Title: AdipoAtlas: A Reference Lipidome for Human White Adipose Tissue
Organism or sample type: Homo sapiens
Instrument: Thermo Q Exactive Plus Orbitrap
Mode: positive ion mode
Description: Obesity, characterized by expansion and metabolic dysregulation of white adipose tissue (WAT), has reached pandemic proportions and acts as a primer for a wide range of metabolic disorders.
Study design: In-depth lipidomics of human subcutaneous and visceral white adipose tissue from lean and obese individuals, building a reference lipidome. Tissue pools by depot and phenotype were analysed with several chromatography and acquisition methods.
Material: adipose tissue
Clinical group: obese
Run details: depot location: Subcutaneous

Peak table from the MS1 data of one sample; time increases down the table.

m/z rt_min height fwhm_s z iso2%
121.065 1.28 8.6e5 10 - -
118.065 1.29 2.5e6 87 - -
214.095 1.29 7.0e5 9 - -
159.030 1.29 5.8e5 16 - -
247.051 1.31 6.8e5 10 - -
244.191 1.32 4.6e6 10 1 -
326.085 1.32 2.5e6 8 - -
226.180 1.33 4.8e6 10 1 -
164.040 1.33 1.3e6 5 - -
266.173 1.33 1.7e6 10 - -
334.238 1.33 1.1e6 11 - -
225.069 1.34 5.4e6 10 1 6
219.174 1.35 1.7e6 18 1 -
277.128 1.35 6.9e5 15 1 -
205.074 1.36 6.5e5 6 - -
259.111 1.36 5.9e5 8 - -
214.084 1.37 6.2e5 11 - -
167.994 1.38 1.6e6 9 - -
306.243 1.38 9.7e5 15 1 -
183.989 1.38 7.8e5 8 - -
270.942 1.38 6.6e5 9 - -
139.112 1.38 6.4e5 25 1 -
164.040 1.39 2.1e6 4 - -
199.189 1.39 1.5e6 3 - -
206.079 1.39 8.8e5 8 - -
214.095 1.39 6.0e5 4 - -
295.217 1.40 1.4e6 19 1 -
267.001 1.40 9.8e5 22 - -
206.077 1.40 7.4e5 7 - -
214.180 1.41 5.4e6 13 1 -
236.162 1.41 1.6e6 13 1 -
471.073 1.41 8.0e5 15 1 46
239.085 1.45 3.0e6 10 1 -
197.038 1.45 1.2e6 11 - -
246.243 1.46 6.3e5 11 1 -
136.022 1.46 5.9e5 15 - -
239.128 1.49 1.5e6 13 - -
214.085 1.49 6.1e5 12 - -
441.788 1.50 1.3e6 15 2 -
310.026 1.50 1.2e6 19 - -
251.162 1.50 8.0e5 11 - -
261.110 1.51 7.0e5 13 1 -
149.023 1.52 2.5e6 16 - -
163.075 1.52 1.8e6 13 1 -
175.148 1.52 9.3e5 18 1 -
308.028 1.52 2.4e6 21 1 -
219.095 1.57 1.4e6 12 1 -
214.095 1.57 7.9e5 16 - -
193.159 1.58 1.8e6 19 - -
268.188 1.60 7.8e5 17 - -
223.097 1.61 9.4e5 16 - -
213.102 1.61 7.8e5 14 - -
214.085 1.61 6.8e5 17 - -
229.199 1.62 4.8e6 17 - -
299.121 1.62 2.2e6 13 1 6
100.076 1.66 5.5e6 17 - -
266.152 1.67 1.9e6 18 1 7
211.169 1.67 1.7e6 19 - -
271.063 1.69 1.0e6 13 - -
235.190 1.78 1.5e6 11 - -
252.217 1.78 6.4e5 12 - -
355.213 1.81 6.8e5 15 - -
214.085 1.84 6.3e5 21 - -
225.196 1.91 2.0e6 11 - -
295.231 1.94 2.2e6 5 - -
199.189 1.95 1.5e6 42 1 -
226.123 1.96 2.6e6 13 1 -
214.085 1.96 6.1e5 6 - -
172.142 1.97 1.4e6 3 1 -
214.085 1.97 6.9e5 12 - -
384.772 1.98 7.6e5 32 2 -
102.092 1.99 2.1e6 8 - -
299.183 1.99 1.4e6 13 - -
167.013 1.99 1.2e6 240 1 -
125.986 2.01 1.5e6 58 - -
233.175 2.03 4.1e6 12 1 -
255.157 2.03 2.0e6 12 1 -
172.141 2.04 1.7e6 5 1 -
308.126 2.04 1.2e6 17 - -
249.185 2.04 7.2e5 18 - -
102.092 2.08 2.1e6 5 - -
249.206 2.08 7.6e5 12 - -
119.086 2.09 8.6e5 4 - -
329.005 2.10 3.6e6 14 1 -
327.008 2.13 3.8e6 15 1 -
331.002 2.13 1.3e6 14 - -
119.086 2.14 1.6e6 3 - -
125.986 2.14 1.4e6 4 - -
343.296 2.17 2.2e6 11 1 3
365.278 2.17 9.0e5 11 1 -
339.154 2.19 9.2e5 13 1 -
135.080 2.20 6.1e5 7 - -
214.084 2.21 6.7e5 7 - -
125.986 2.23 1.5e6 5 - -
135.080 2.24 9.4e5 4 - -
118.065 2.28 2.3e6 8 - -
274.274 2.28 1.8e6 14 1 -
214.095 2.29 7.9e5 54 - -
119.086 2.30 5.1e6 8 - -
149.060 2.30 7.9e5 6 - -
